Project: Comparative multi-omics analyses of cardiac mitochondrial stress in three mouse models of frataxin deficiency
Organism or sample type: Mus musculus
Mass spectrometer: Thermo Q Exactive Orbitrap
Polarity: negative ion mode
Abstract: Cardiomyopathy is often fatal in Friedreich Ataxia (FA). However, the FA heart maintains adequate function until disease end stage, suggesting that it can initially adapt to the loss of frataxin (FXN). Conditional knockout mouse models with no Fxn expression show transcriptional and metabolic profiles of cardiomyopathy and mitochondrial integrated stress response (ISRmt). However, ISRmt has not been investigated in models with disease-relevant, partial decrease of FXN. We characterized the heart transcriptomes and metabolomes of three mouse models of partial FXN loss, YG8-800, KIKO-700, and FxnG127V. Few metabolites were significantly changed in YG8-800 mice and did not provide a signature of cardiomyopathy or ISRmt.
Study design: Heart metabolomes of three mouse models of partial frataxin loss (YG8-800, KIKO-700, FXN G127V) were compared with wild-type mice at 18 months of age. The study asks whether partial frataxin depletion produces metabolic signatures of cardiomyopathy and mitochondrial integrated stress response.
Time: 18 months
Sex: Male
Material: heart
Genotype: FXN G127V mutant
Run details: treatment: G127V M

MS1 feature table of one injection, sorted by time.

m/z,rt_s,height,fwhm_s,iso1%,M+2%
110.072,609,2.5e4,12,-,-
194.046,609,2.3e4,46,-,-
230.077,609,2.1e4,15,-,-
228.039,609,2.1e4,7,-,-
128.040,609,2.0e4,16,-,-
119.025,609,1.7e4,41,-,-
216.087,609,1.4e4,21,-,-
178.072,610,8.0e4,12,-,-
309.131,610,6.6e4,11,-,-
260.114,610,5.3e4,12,-,-
112.020,610,4.2e4,16,-,-
381.132,610,4.2e4,13,-,-
246.029,610,3.8e4,11,-,-
264.058,610,3.2e4,15,-,-
154.018,610,3.2e4,11,-,-
159.041,610,2.9e4,15,-,-
89.002,610,2.8e4,20,-,-
200.055,610,2.6e4,22,-,-
118.017,610,2.5e4,12,-,-
268.103,610,2.5e4,10,-,-
87.045,610,2.3e4,118,-,-
112.048,611,7.8e4,21,-,-
271.102,611,7.4e4,10,-,-
167.013,611,6.0e4,12,-,-
237.124,611,5.5e4,39,-,-
217.057,611,3.6e4,16,-,-
192.023,611,3.4e4,49,-,-
148.033,611,3.2e4,127,-,-
161.009,611,3.0e4,16,-,-
177.047,611,2.0e4,14,-,-
137.967,611,1.8e4,16,-,-
341.072,611,1.7e4,7,-,-
170.043,612,7.4e4,11,-,-
71.014,612,6.7e4,45,-,-
331.113,612,4.9e4,7,-,-
226.039,612,4.0e4,14,-,-
125.047,612,3.7e4,18,-,-
398.094,612,2.9e4,5,-,-
118.041,612,2.3e4,119,-,-
203.029,612,2.2e4,9,-,-
206.067,612,1.9e4,10,-,-
202.072,612,1.8e4,16,-,-
165.055,612,1.6e4,14,-,-
121.041,612,1.6e4,14,-,-
239.040,614,8.2e4,9,-,-
212.021,614,6.0e4,7,-,-
236.065,614,4.8e4,10,-,-
154.069,614,3.9e4,9,-,-
150.001,614,3.7e4,12,-,-
228.993,614,3.6e4,10,-,-
294.068,614,2.5e4,6,-,-
140.072,614,2.3e4,38,-,-
383.150,614,2.3e4,5,-,-
185.118,614,2.1e4,21,-,-
226.012,614,2.0e4,7,-,-
189.088,614,1.9e4,7,-,-
243.062,614,1.7e4,11,-,-
220.996,614,1.5e4,16,-,-
143.054,614,1.3e4,6,-,-
226.996,615,1.1e5,11,-,-
288.076,615,9.3e4,7,-,-
122.976,615,9.0e4,62,-,-
254.015,615,6.6e4,9,-,-
160.061,615,5.4e4,14,-,-
261.064,615,4.8e4,5,-,-
116.972,615,3.6e4,11,-,-
94.980,615,3.6e4,24,-,-
230.052,615,3.4e4,14,-,-
170.997,615,3.3e4,14,-,-
280.103,615,2.8e4,9,-,-
285.064,615,2.8e4,5,-,-
149.989,615,2.6e4,5,-,-
192.958,615,2.3e4,7,-,-
168.066,615,2.0e4,14,-,-
149.010,615,2.0e4,10,-,-
156.001,615,2.0e4,68,-,-
202.987,615,1.8e4,9,-,-
162.056,615,1.5e4,20,-,-
146.966,616,1.0e5,6,-,-
174.992,616,6.8e4,12,-,-
99.006,616,5.9e4,12,-,-
116.928,616,5.5e4,15,-,-
151.017,616,3.4e4,9,-,-
100.961,616,3.1e4,17,-,-
161.057,616,3.0e4,7,-,-
149.988,616,2.8e4,11,-,-
123.028,616,2.4e4,67,-,-
223.020,616,2.3e4,6,-,-
137.010,616,2.2e4,92,-,-
112.988,616,2.2e4,12,-,-
172.958,616,2.1e4,5,-,-
195.041,616,2.0e4,13,-,-
181.062,616,2.0e4,11,-,-
166.054,616,1.6e4,9,-,-
181.966,617,9.6e4,5,-,-
277.059,617,6.5e4,4,-,-
182.032,617,6.1e4,6,-,-
190.014,617,5.6e4,29,-,-
162.077,617,2.6e4,43,-,-
136.015,617,2.4e4,104,-,-
194.906,617,2.3e4,6,-,-
168.005,617,2.1e4,14,-,-
145.041,617,1.7e4,10,-,-
241.217,617,1.5e4,7,-,-
418.000,618,6.6e4,4,-,-
279.077,618,6.6e4,6,-,-
150.001,618,4.7e4,9,-,-
300.039,618,4.5e4,38,-,-
370.057,618,3.7e4,7,-,-
139.051,618,3.7e4,129,-,-
335.050,618,3.6e4,5,-,-
109.008,618,2.4e4,5,-,-
230.016,618,2.1e4,5,-,-
172.098,618,2.1e4,10,-,-
87.020,620,6.7e4,145,-,-
646.048,620,5.6e4,5,-,-
396.005,620,5.0e4,5,-,-
127.034,620,3.5e4,29,-,-
136.891,620,3.2e4,13,-,-
164.000,620,2.8e4,10,-,-
125.900,620,2.0e4,7,-,-
221.984,620,1.9e4,7,-,-
771.061,621,4.6e4,6,-,-
323.079,621,4.0e4,7,-,-
303.058,621,3.9e4,5,-,-
279.052,621,2.9e4,5,-,-
112.023,621,2.5e4,7,-,-
316.034,621,2.3e4,7,-,-
170.082,621,1.8e4,14,-,-
394.102,622,6.0e4,19,-,-
185.082,622,3.9e4,140,-,-
109.007,622,3.0e4,21,-,-
112.084,622,3.0e4,16,-,-
260.044,622,2.2e4,5,-,-
157.062,622,1.8e4,17,-,-
176.035,623,4.9e4,129,-,-
106.981,625,7.7e4,10,-,-
192.030,625,4.1e4,83,-,-
169.062,625,3.4e4,131,-,-
128.046,625,3.4e4,46,-,-
221.066,625,3.3e4,56,-,-
139.040,625,3.1e4,4,-,-
331.012,625,2.8e4,18,-,-
266.019,626,7.5e4,24,-,-
114.936,626,7.5e4,37,-,-
346.990,626,7.0e4,10,-,-
127.040,626,6.9e4,46,-,-
161.024,626,4.0e4,132,-,-
176.046,626,3.7e4,18,-,-
281.996,627,1.0e5,23,-,-
938.100,627,9.1e4,5,-,-
875.593,627,8.3e4,18,-,-
812.088,627,5.5e4,7,-,-
257.176,627,4.4e4,145,-,-
128.007,628,9.3e4,14,-,-
253.013,628,5.0e4,12,-,-
97.124,628,1.9e4,14,-,-
83.233,628,1.3e4,11,-,-
812.585,629,1.0e5,13,-,-
125.998,629,9.8e4,13,-,-
877.092,629,6.6e4,14,78,-
117.056,629,6.4e4,15,-,-
140.046,629,6.3e4,74,-,-
311.038,629,1.7e4,12,-,-
125.999,630,8.4e4,6,-,-
81.953,630,6.3e4,8,-,-
128.002,630,5.0e4,9,-,-
753.075,630,2.7e4,18,-,-
83.234,630,2.3e4,14,-,-
939.099,630,1.9e4,11,-,-
138.031,632,6.2e4,89,-,-
376.032,632,5.1e4,7,-,-
123.672,633,8.6e4,15,-,-
999.608,633,6.8e4,14,-,-
813.085,633,5.6e4,8,83,-
127.000,633,5.0e4,14,-,-
117.021,633,2.5e4,8,-,-
628.057,633,2.2e4,9,-,-
93.972,634,6.5e4,11,-,-
173.082,634,6.2e4,33,-,-
249.125,634,5.4e4,12,-,-
107.025,634,2.6e4,14,-,-
124.027,635,1.0e5,12,-,-
291.131,635,8.0e4,11,-,-
123.966,635,6.6e4,18,-,-
124.343,635,6.1e4,14,-,-
180.030,635,4.5e4,61,-,-
876.591,635,4.2e4,9,-,-
166.014,635,3.9e4,15,-,-
124.197,636,1.0e5,7,-,-
382.074,636,8.4e4,12,-,-
112.056,636,5.3e4,31,-,-
752.078,636,5.0e4,14,-,-
415.103,636,4.3e4,11,-,-
138.056,636,4.0e4,40,-,-
143.046,636,3.5e4,6,-,-
214.048,638,1.1e5,14,-,-
292.058,638,1.0e5,12,-,-
112.047,638,6.4e4,6,-,-
124.999,638,6.0e4,15,-,-
